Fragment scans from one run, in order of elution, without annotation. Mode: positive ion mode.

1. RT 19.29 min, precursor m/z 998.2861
# M/Z	Relative intensity
281.0418	35
341.0709	25
355.0973	74
371.1200	34
429.0829	100
445.0762	25
503.1530	85
961.5945	11
962.6592	32
963.3382	92

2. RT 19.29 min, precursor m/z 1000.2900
# M/Z	Relative intensity
281.1442	26
355.0735	32
356.0811	20
429.1170	61
430.1577	25
431.1955	38
503.2036	41
505.1193	45
964.8399	51
965.4653	100

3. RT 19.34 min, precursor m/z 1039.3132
# M/Z	Relative intensity
473.3668	56
779.4182	68
782.6885	78
790.9420	95
809.7243	100
910.9485	68
911.6699	79
954.3880	81
965.7319	100
1019.2827	83

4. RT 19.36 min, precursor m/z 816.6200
# M/Z	Relative intensity
629.6413	4
630.6954	10
631.6551	56
675.6821	26
757.8399	7
758.7203	100
773.4321	3

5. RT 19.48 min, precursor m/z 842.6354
# M/Z	Relative intensity
655.7842	7
656.6419	7
657.6470	51
659.5791	16
701.7075	5
779.7210	3
782.9253	7
783.6130	100
784.7828	54
824.7823	3

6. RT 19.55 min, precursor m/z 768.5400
# M/Z	Relative intensity
585.5307	5
625.6071	10
626.7141	28
627.5903	100
709.5357	25

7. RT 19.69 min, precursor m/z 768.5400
# M/Z	Relative intensity
146.9818	100
184.0735	15
339.2895	7
340.2929	11
341.2964	5
563.5037	52
585.4850	86
626.5214	6
627.5262	18
709.4783	27

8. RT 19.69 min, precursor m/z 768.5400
# M/Z	Relative intensity
585.5303	20
625.5912	10
626.6240	57
627.5840	84
709.5391	100
710.1467	2

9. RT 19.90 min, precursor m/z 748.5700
# M/Z	Relative intensity
184.0122	100
185.0473	21
186.0764	6
364.2635	37
385.2808	13
623.5690	27
624.5640	41
730.6380	9

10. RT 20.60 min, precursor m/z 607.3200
# M/Z	Relative intensity
223.0523	17
224.0554	10
279.1149	78
280.1182	82
281.1206	20
297.1257	15
298.1288	15
343.0861	10
494.1947	11
607.3226	100

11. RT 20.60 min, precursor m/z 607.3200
# M/Z	Relative intensity
241.0713	34
279.1696	100
280.1518	95
297.1476	35
298.1600	29
335.2371	29
336.2302	42
494.2662	71
550.3549	78
551.3466	43

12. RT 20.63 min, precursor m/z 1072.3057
# M/Z	Relative intensity
281.0743	19
355.0029	64
356.1494	33
429.1228	30
430.1058	32
503.1321	30
504.1478	27
578.1267	14
1037.0337	15
1038.2688	100

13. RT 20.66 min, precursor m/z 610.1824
# M/Z	Relative intensity
149.0451	15
221.0847	29
239.0953	11
266.9994	8
281.0515	18
285.0100	26
299.0622	16
355.0705	100
400.9851	15
415.0373	11

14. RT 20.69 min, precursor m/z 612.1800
# M/Z	Relative intensity
149.0450	37
221.0845	44
281.0514	21
285.0099	37
287.0069	23
299.0620	19
355.0704	76
356.0707	58
357.0679	100
402.9827	21

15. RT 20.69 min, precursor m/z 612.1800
# M/Z	Relative intensity
221.1366	6
281.0963	6
355.1692	74
356.1565	65
357.1214	100
371.1290	3
372.1542	4
373.1371	6
579.1850	8
595.1857	5

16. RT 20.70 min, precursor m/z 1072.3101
# M/Z	Relative intensity
281.0450	32
341.1033	23
355.0756	100
371.1083	26
429.0799	71
445.1197	24
503.1481	61
577.0855	16
1036.6045	36
1037.3297	87

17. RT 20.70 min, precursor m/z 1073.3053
# M/Z	Relative intensity
355.0849	60
356.0877	44
357.0442	40
430.0963	31
498.4496	100
499.4513	36
504.1668	21
505.1547	27
1039.8789	28
1040.4877	85

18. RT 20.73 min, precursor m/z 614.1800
# M/Z	Relative intensity
149.0449	20
221.0847	22
223.0815	22
287.0070	28
301.0596	17
355.0706	25
356.0708	33
357.0681	100
358.0681	50
359.0657	55

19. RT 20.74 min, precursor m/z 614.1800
# M/Z	Relative intensity
223.0997	5
283.0801	6
355.0987	24
356.1238	31
357.0965	100
358.0711	53
359.0925	70
373.0335	7
581.1754	14
597.3219	5

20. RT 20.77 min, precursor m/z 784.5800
# M/Z	Relative intensity
146.9820	100
184.0736	52
578.5231	41
579.5271	13
599.5015	16
600.5051	98
601.5085	30
724.4977	69
725.5014	26
784.5762	20

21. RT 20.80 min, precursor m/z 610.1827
# M/Z	Relative intensity
149.0449	16
221.0844	29
239.0950	12
266.9990	8
281.0512	18
285.0097	25
299.0619	17
355.0702	100
400.9848	14
415.0369	10

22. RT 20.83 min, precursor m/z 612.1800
# M/Z	Relative intensity
149.0450	25
221.0846	34
281.0513	17
285.0099	24
287.0070	18
299.0617	16
355.0704	67
356.0709	46
357.0681	100
402.9828	19

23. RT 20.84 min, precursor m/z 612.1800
# M/Z	Relative intensity
221.0073	3
281.0118	3
283.1475	4
355.0653	57
356.0940	39
357.0823	100
371.2459	3
372.8528	6
579.1120	8
595.3281	4

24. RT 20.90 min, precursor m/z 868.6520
# M/Z	Relative intensity
504.4905	10
586.3839	3
683.5922	15
808.6967	12
809.7571	5
810.6570	100

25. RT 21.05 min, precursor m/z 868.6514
# M/Z	Relative intensity
504.5032	19
586.4241	5
612.4898	5
683.6808	100
783.6498	48
808.6837	37
809.7438	8
810.7056	83
850.6471	4
851.2796	5

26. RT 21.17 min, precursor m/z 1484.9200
# M/Z	Relative intensity
630.9401	18
749.7061	30
751.8568	14
810.8485	14
825.6989	11
876.7445	7
945.7653	19
1200.8018	10
1429.1102	12
1467.0135	100

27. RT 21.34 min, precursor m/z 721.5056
# M/Z	Relative intensity
184.1241	100
450.1956	16
535.2905	15
566.6819	15
580.5521	79
591.6060	15
597.5900	16
623.9157	17
661.4105	19
703.4845	85

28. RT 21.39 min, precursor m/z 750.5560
# M/Z	Relative intensity
184.0335	100
185.0271	24
186.0761	4
625.5586	17
626.5736	11
651.5054	11
652.6388	3
663.4094	6

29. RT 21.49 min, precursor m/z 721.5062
# M/Z	Relative intensity
155.8607	5
169.0906	5
184.0735	100
185.0763	27
186.0776	16
401.8304	6
477.4313	6

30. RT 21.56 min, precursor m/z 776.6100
# M/Z	Relative intensity
184.0593	100
185.0197	18
186.0452	3
651.6385	13
652.5831	8

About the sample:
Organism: Homo sapiens
MS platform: LTQ Orbitrap Velos
Study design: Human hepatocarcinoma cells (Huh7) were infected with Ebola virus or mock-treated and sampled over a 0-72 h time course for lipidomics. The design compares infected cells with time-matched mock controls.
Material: hepatocarcinoma cell line cells
Method: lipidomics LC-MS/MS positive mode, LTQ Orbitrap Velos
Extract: chloroform/methanol lipid phase (MPLEx)
Treatment: Ebola virus infection
Time: 24 h
Project: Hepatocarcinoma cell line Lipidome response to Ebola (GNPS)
